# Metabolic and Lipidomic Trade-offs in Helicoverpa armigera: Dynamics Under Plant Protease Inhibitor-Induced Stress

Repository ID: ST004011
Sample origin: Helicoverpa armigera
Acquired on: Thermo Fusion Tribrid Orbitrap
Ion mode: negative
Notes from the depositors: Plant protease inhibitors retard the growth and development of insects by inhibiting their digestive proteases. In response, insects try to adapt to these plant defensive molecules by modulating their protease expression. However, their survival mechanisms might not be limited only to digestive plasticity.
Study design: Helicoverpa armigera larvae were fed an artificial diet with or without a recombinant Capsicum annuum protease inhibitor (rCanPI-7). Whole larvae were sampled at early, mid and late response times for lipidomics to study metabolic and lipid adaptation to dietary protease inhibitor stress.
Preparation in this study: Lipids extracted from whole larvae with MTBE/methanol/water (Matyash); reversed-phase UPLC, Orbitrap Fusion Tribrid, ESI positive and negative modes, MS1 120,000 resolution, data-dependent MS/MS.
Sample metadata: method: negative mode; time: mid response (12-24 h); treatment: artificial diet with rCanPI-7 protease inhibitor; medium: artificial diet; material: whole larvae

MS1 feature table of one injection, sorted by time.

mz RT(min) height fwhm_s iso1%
258.9161 0.07 9.2e4 13 -
326.8301 0.07 8.8e4 6 -
618.7644 0.07 5.9e4 7 -
686.7521 0.07 3.4e4 7 -
320.8865 0.07 2.4e4 15 -
275.8799 0.07 1.7e4 10 -
239.9032 0.07 1.4e4 10 -
257.9138 0.07 1.1e4 9 -
608.8091 0.10 8.4e4 11 -
316.8747 0.10 3.6e4 20 -
392.8957 0.10 2.5e4 19 -
534.8046 0.10 2.4e4 7 -
229.8744 0.10 1.8e4 9 -
285.9088 0.10 1.5e4 8 -
542.8220 0.11 2.0e4 15 -
456.8616 0.12 3.4e4 22 -
524.8491 0.16 3.4e4 26 10
400.8568 0.16 1.7e4 16 -
575.8638 0.21 1.2e4 24 -
592.8367 0.23 2.8e4 31 -
390.9015 0.32 2.4e4 21 -
532.8663 0.32 1.9e4 24 -
400.9095 0.34 1.6e4 22 -
668.8419 0.35 9.9e3 23 -
453.9266 0.36 1.7e4 18 38
526.8767 0.36 1.5e4 19 -
308.9163 0.36 1.4e4 21 -
486.8183 0.36 1.1e4 14 -
322.9046 0.38 1.4e4 24 -
578.8694 0.39 3.9e4 19 13
362.9411 0.39 3.6e4 21 13
724.8733 0.39 2.7e4 19 -
458.8892 0.39 2.1e4 18 -
714.8450 0.39 1.8e4 15 -
792.8608 0.39 1.6e4 18 -
503.8817 0.39 9.8e3 17 38
328.8611 0.39 9.1e3 21 -
568.8407 0.39 9.0e3 18 -
435.8942 0.41 1.9e4 19 -
498.9161 0.41 1.7e4 20 20
605.8885 0.41 1.1e4 18 -
310.9311 0.42 4.7e4 27 -
306.9193 0.42 3.5e4 22 -
640.8404 0.42 1.5e4 18 -
537.9008 0.42 1.3e4 19 -
776.8161 0.42 9.1e3 18 -
566.9037 0.44 1.5e4 20 -
672.8599 0.44 1.2e4 18 -
240.9288 0.44 9.8e3 22 -
432.8654 0.44 9.4e3 19 -
446.9061 0.46 7.7e4 21 11
442.8942 0.46 5.0e4 21 -
458.8796 0.46 1.5e4 21 -
376.9037 0.46 1.3e4 21 -
786.8437 0.46 1.3e4 15 -
648.8539 0.46 1.0e4 6 -
448.8601 0.46 1.0e4 15 -
514.8936 0.47 9.1e4 18 10
656.8858 0.47 5.2e4 20 -
510.8817 0.47 4.4e4 19 -
650.8688 0.47 4.1e4 17 15
468.8970 0.47 2.4e4 21 -
646.8571 0.47 2.3e4 18 -
444.8913 0.47 1.9e4 18 -
430.9286 0.47 1.6e4 21 -
512.8786 0.47 1.6e4 19 -
401.9256 0.47 1.5e4 18 -
644.8513 0.47 1.5e4 20 -
469.9132 0.47 1.4e4 20 -
708.8283 0.47 1.3e4 19 -
333.9382 0.47 1.2e4 21 -
782.8322 0.47 1.1e4 14 -
582.8813 0.49 6.4e4 19 -
374.9067 0.49 4.2e4 19 -
536.8846 0.49 2.3e4 19 -
718.8563 0.49 2.2e4 18 -
572.8525 0.49 2.0e4 17 -
504.8651 0.49 2.0e4 21 -
294.9536 0.49 1.7e4 24 -
368.8898 0.49 1.5e4 17 -
350.8432 0.49 1.5e4 22 -
390.8921 0.49 1.5e4 23 -
242.9436 0.50 3.2e4 21 -
238.9318 0.50 2.3e4 21 -
580.8661 0.50 1.3e4 16 -
317.9514 0.50 1.2e4 19 -
508.8778 0.50 1.2e4 14 -
634.8913 0.50 1.1e4 16 -
554.8058 0.50 9.3e3 14 -
455.1025 0.53 1.9e4 7 -
307.0675 0.55 8.9e4 5 -
721.3183 0.55 1.3e4 5 -
330.0604 0.58 8.0e4 6 -
269.0552 0.58 7.0e4 6 -
705.3237 0.58 6.1e4 6 -
323.0893 0.58 4.4e4 8 -
509.2379 0.58 3.9e4 8 -
608.3073 0.58 3.8e4 8 -
258.0448 0.58 3.8e4 6 -
257.0787 0.58 3.2e4 9 -
551.2490 0.58 3.0e4 8 -
658.2868 0.58 1.8e4 8 -
302.0668 0.58 1.5e4 8 -
347.0742 0.61 8.6e4 5 -
294.0838 0.61 8.5e4 10 -
379.1004 0.61 8.5e4 7 -
323.0295 0.61 8.2e4 10 -
319.0292 0.61 8.2e4 7 -
261.0235 0.61 7.7e4 7 -
437.1707 0.61 7.3e4 7 -
397.2105 0.61 6.9e4 9 -
300.9223 0.61 6.2e4 7 -
551.2855 0.61 5.8e4 9 -
299.0641 0.61 5.7e4 7 -
329.1727 0.61 5.6e4 7 -
372.1059 0.61 5.6e4 7 -
501.1954 0.61 5.6e4 7 -
288.1210 0.61 5.5e4 11 -
282.0851 0.61 5.1e4 9 -
341.1475 0.61 4.7e4 9 -
454.1958 0.61 4.4e4 8 -
313.0985 0.61 4.1e4 10 -
477.1267 0.61 4.0e4 9 -
459.1376 0.61 3.7e4 6 -
293.1151 0.61 3.4e4 13 -
487.1797 0.61 3.3e4 7 -
284.1260 0.61 3.3e4 9 -
393.0604 0.61 3.2e4 9 -
299.0992 0.61 3.1e4 9 -
258.1466 0.61 3.0e4 11 -
512.2705 0.61 3.0e4 14 -
355.1639 0.61 2.9e4 8 -
381.1784 0.61 2.3e4 13 -
411.1895 0.61 2.0e4 9 -
714.3499 0.61 1.9e4 9 -
288.0844 0.61 1.9e4 7 -
484.2424 0.61 1.8e4 9 -
500.2746 0.61 1.8e4 7 -
234.0625 0.61 1.7e4 7 -
299.0779 0.61 1.6e4 11 -
535.2907 0.61 1.5e4 7 -
316.1523 0.61 1.4e4 7 -
428.1789 0.61 1.2e4 11 -
287.0029 0.64 9.2e4 7 -
327.0246 0.64 8.8e4 9 -
471.0777 0.64 8.5e4 7 -
448.0546 0.64 8.5e4 7 -
325.1262 0.64 6.7e4 9 -
297.1200 0.64 5.5e4 9 -
259.1307 0.64 5.4e4 13 -
312.0959 0.64 5.1e4 9 -
277.1200 0.64 5.0e4 11 -
470.0254 0.64 4.9e4 7 -
308.0760 0.64 4.8e4 7 -
332.0163 0.64 4.7e4 7 -
218.0231 0.64 4.6e4 7 -
402.1659 0.64 4.6e4 7 -
494.1687 0.64 4.4e4 9 -
366.1526 0.64 4.3e4 9 -
274.0342 0.64 4.0e4 7 -
391.1372 0.64 4.0e4 5 -
348.1058 0.64 3.8e4 9 -
422.1140 0.64 3.7e4 7 -
324.0945 0.64 3.5e4 7 -
284.1624 0.64 3.2e4 11 -
301.0454 0.64 3.2e4 7 -
292.0239 0.64 3.1e4 7 -
483.2380 0.64 2.9e4 14 -
270.1468 0.64 2.9e4 11 -
278.0890 0.64 2.7e4 7 -
280.1045 0.64 2.7e4 7 -
220.0833 0.64 2.6e4 7 -
313.1141 0.64 2.6e4 7 -
341.1840 0.64 2.5e4 9 -
435.2255 0.64 2.4e4 14 -
308.0994 0.64 2.4e4 9 -
233.0785 0.64 2.2e4 10 -
308.1485 0.64 2.2e4 9 -
315.0725 0.64 2.2e4 13 -
296.1008 0.64 2.2e4 9 -
253.0936 0.64 2.1e4 11 -
360.2380 0.64 2.0e4 13 -
322.1417 0.64 1.9e4 13 -
275.1044 0.64 1.9e4 9 -
475.1473 0.64 1.8e4 9 -
469.0946 0.64 1.8e4 7 -
346.0566 0.64 1.6e4 17 -
314.1732 0.64 1.6e4 9 -
326.1254 0.64 1.5e4 9 -
292.1410 0.64 1.4e4 7 -
356.1221 0.64 1.3e4 14 -
310.1154 0.67 7.9e4 11 -
329.2205 0.67 7.7e4 7 -
480.9091 0.67 7.2e4 5 -
415.9573 0.67 6.3e4 5 -
464.8064 0.67 5.7e4 7 -
261.1252 0.67 5.6e4 9 -
413.0499 0.67 5.3e4 7 -
298.8813 0.67 4.4e4 5 -
267.9640 0.67 4.4e4 7 -
280.9092 0.67 4.3e4 7 -
248.0338 0.67 4.1e4 7 -
364.8703 0.67 3.8e4 5 -
385.1414 0.67 3.6e4 11 -
375.2258 0.67 3.6e4 7 -
288.0611 0.67 3.3e4 7 -
447.1515 0.67 3.2e4 9 -
325.1058 0.67 3.1e4 14 -
401.1072 0.67 2.9e4 7 -
319.0558 0.67 2.7e4 7 -
445.1479 0.67 2.7e4 11 -
464.9351 0.67 1.9e4 9 -
448.8328 0.67 1.9e4 9 -
271.0707 0.67 1.8e4 7 -
338.1732 0.67 1.8e4 9 -
289.1300 0.67 1.7e4 16 -
258.1831 0.67 1.5e4 9 -
345.0834 0.67 1.4e4 13 -
375.1319 0.70 9.1e4 11 21
294.1567 0.70 7.9e4 7 -
307.0944 0.70 6.1e4 11 -
389.1101 0.70 5.3e4 9 -
790.4392 0.70 5.1e4 7 -
359.1169 0.70 4.3e4 9 -
417.1413 0.70 3.9e4 7 -
409.1729 0.70 3.8e4 11 -
261.1350 0.70 3.7e4 13 -
295.0676 0.70 3.4e4 9 -
338.0888 0.70 3.2e4 13 -
384.2516 0.70 3.0e4 7 -
656.2239 0.70 2.9e4 7 -
587.2019 0.70 2.7e4 7 -
273.0503 0.70 2.7e4 7 -
525.3086 0.70 2.6e4 11 -
275.1081 0.70 2.4e4 9 -
369.2039 0.70 2.3e4 7 -
455.2779 0.70 2.3e4 14 -
375.1668 0.70 2.3e4 11 -
459.3091 0.70 2.3e4 13 -
277.1564 0.70 2.3e4 7 -
298.9438 0.70 2.1e4 13 -
482.1683 0.70 2.0e4 7 -
279.0729 0.70 1.8e4 7 -
323.0994 0.70 1.7e4 7 -
457.2933 0.73 8.8e4 14 23
409.2007 0.73 8.8e4 11 20
598.2479 0.73 7.5e4 9 27
419.1208 0.73 7.2e4 14 -
295.1405 0.73 7.0e4 9 -
431.1567 0.73 6.7e4 7 -
323.1112 0.73 4.9e4 9 -
339.1668 0.73 4.8e4 9 -
574.3478 0.73 4.4e4 9 -
363.1331 0.73 4.4e4 9 -
335.1718 0.73 3.9e4 11 -
289.1663 0.73 3.5e4 13 -
445.1158 0.73 3.4e4 13 -
537.2933 0.73 3.0e4 11 -
387.1308 0.73 2.6e4 9 -
284.1148 0.73 2.5e4 7 -
303.1452 0.73 2.4e4 9 -
369.1165 0.73 2.3e4 7 -
422.1942 0.73 2.3e4 9 -
437.2041 0.73 2.3e4 7 -
365.1819 0.73 2.2e4 9 -
315.1095 0.73 2.2e4 14 -
273.1350 0.73 2.2e4 16 -
427.1750 0.73 2.1e4 9 -
616.2932 0.73 1.9e4 9 -
523.2437 0.73 1.7e4 7 -
413.2666 0.73 1.6e4 14 -
405.1683 0.73 1.6e4 5 -
395.1939 0.73 1.4e4 11 -
407.1851 0.73 1.4e4 7 -
461.2405 0.73 1.4e4 14 -
363.1665 0.73 1.4e4 9 -
482.2882 0.73 1.3e4 20 -
373.1879 0.73 1.3e4 9 -
259.1194 0.73 1.3e4 14 -
418.2820 0.76 9.0e4 11 22
445.1725 0.76 7.7e4 7 -
317.0673 0.76 5.4e4 9 -
491.2875 0.76 5.3e4 13 -
464.2777 0.76 3.9e4 9 -
317.1975 0.76 3.7e4 9 -
445.2453 0.76 3.7e4 21 30
433.2100 0.76 3.3e4 9 -
416.2666 0.76 3.2e4 11 -
287.1870 0.76 3.1e4 9 -
312.0263 0.76 2.8e4 9 -
365.0343 0.76 2.7e4 11 -
367.1979 0.76 2.5e4 13 -
448.2384 0.76 2.5e4 7 -
317.1611 0.76 2.4e4 13 -
351.1672 0.76 2.4e4 9 -
291.1456 0.76 2.3e4 11 -
328.1288 0.76 2.3e4 7 -
437.2667 0.76 2.2e4 16 -
395.9878 0.76 2.2e4 9 -
353.1827 0.76 2.1e4 7 -
357.1933 0.76 2.1e4 14 -
419.1933 0.76 2.0e4 9 -
257.1399 0.76 1.7e4 11 -
447.0952 0.76 1.6e4 7 -
319.2133 0.76 1.6e4 9 -
409.1643 0.76 1.6e4 14 -
421.2096 0.76 1.5e4 18 -
429.1905 0.76 1.5e4 11 -
331.1765 0.76 1.4e4 7 -
417.2143 0.76 1.4e4 7 -
287.0567 0.76 1.3e4 9 -
298.0938 0.76 1.3e4 7 -
315.1820 0.76 1.3e4 9 -
283.1195 0.76 1.2e4 7 -
314.1979 0.76 1.2e4 9 -
228.0647 0.76 1.2e4 7 -
387.0943 0.76 1.1e4 16 -
271.1557 0.79 7.9e4 13 -
275.1870 0.79 6.0e4 11 -
451.1045 0.79 5.3e4 13 26
462.2873 0.79 4.3e4 9 -
480.2000 0.79 3.5e4 9 -
255.1243 0.79 3.1e4 11 -
328.0567 0.79 2.9e4 13 -
339.1819 0.79 2.9e4 16 -
398.1325 0.79 2.8e4 11 -
434.1942 0.79 2.8e4 9 -
265.9529 0.79 2.7e4 7 -
361.2233 0.79 2.6e4 13 -
269.0462 0.79 2.3e4 9 -
371.2558 0.79 2.3e4 7 -
269.1400 0.79 2.2e4 18 -
286.1666 0.79 1.9e4 9 -
463.2560 0.79 1.6e4 14 -
432.2435 0.79 1.5e4 9 -
297.1714 0.79 1.5e4 18 -
238.0239 0.79 1.4e4 14 -
433.9435 0.79 1.2e4 11 -
431.2299 0.79 1.1e4 13 -
283.1556 0.79 1.1e4 13 -
465.2269 0.79 1.1e4 11 -
334.1261 0.79 1.1e4 7 -
389.2187 0.79 8.9e3 9 -
508.2692 0.82 7.8e4 11 25
403.2708 0.82 6.8e4 9 27
323.1871 0.82 6.6e4 18 18
447.2607 0.82 5.6e4 25 26
331.1400 0.82 4.7e4 9 -
941.5136 0.82 4.1e4 9 51
359.2075 0.82 4.0e4 13 -
303.2178 0.82 3.9e4 11 -
612.3171 0.82 2.2e4 13 -
430.2276 0.82 2.1e4 9 -
301.0805 0.82 2.1e4 9 -
309.0236 0.82 1.7e4 20 -
493.3028 0.82 1.7e4 11 -
348.1493 0.82 1.5e4 7 -
337.1287 0.82 1.5e4 18 -
363.2395 0.82 1.5e4 9 -
275.1505 0.82 1.4e4 16 -
496.2750 0.82 1.3e4 11 -
383.2559 0.82 1.2e4 7 -
524.2644 0.82 1.2e4 9 -
315.0879 0.82 1.2e4 7 -
385.2241 0.82 1.1e4 18 -
299.1511 0.82 9.8e3 11 -
397.1414 0.82 9.7e3 7 -
397.2714 0.85 7.2e4 11 22
299.1872 0.85 6.5e4 14 16
594.3063 0.85 3.6e4 16 33
506.2537 0.85 2.8e4 14 -
347.0882 0.85 2.4e4 14 -
497.2771 0.85 2.1e4 11 -
281.0462 0.85 2.1e4 9 -
497.1572 0.85 2.0e4 13 -
394.1019 0.85 1.3e4 9 -
229.1448 0.85 1.2e4 13 -
359.1713 0.85 1.1e4 13 -
408.2529 0.85 1.0e4 9 -
494.3135 0.88 7.6e4 11 34
508.3290 0.88 5.8e4 11 32
598.3381 0.88 4.6e4 9 30
510.2847 0.88 3.6e4 11 26
463.1623 0.88 2.8e4 9 -
411.1799 0.88 2.5e4 16 -
443.2288 0.88 1.9e4 20 -
330.2240 0.88 1.7e4 7 -
289.1813 0.88 1.6e4 16 -
643.3351 0.88 1.6e4 9 -
309.1321 0.88 1.5e4 14 -
453.2868 0.88 1.3e4 11 -
373.2236 0.88 1.3e4 18 -
363.1951 0.88 1.3e4 14 -
525.2594 0.88 1.3e4 9 -
403.2343 0.88 1.3e4 18 -
509.2855 0.88 1.2e4 9 -
596.2622 0.88 1.2e4 11 -
477.2503 0.88 1.1e4 16 -
405.2502 0.88 1.1e4 16 -
407.2814 0.88 9.0e3 7 -
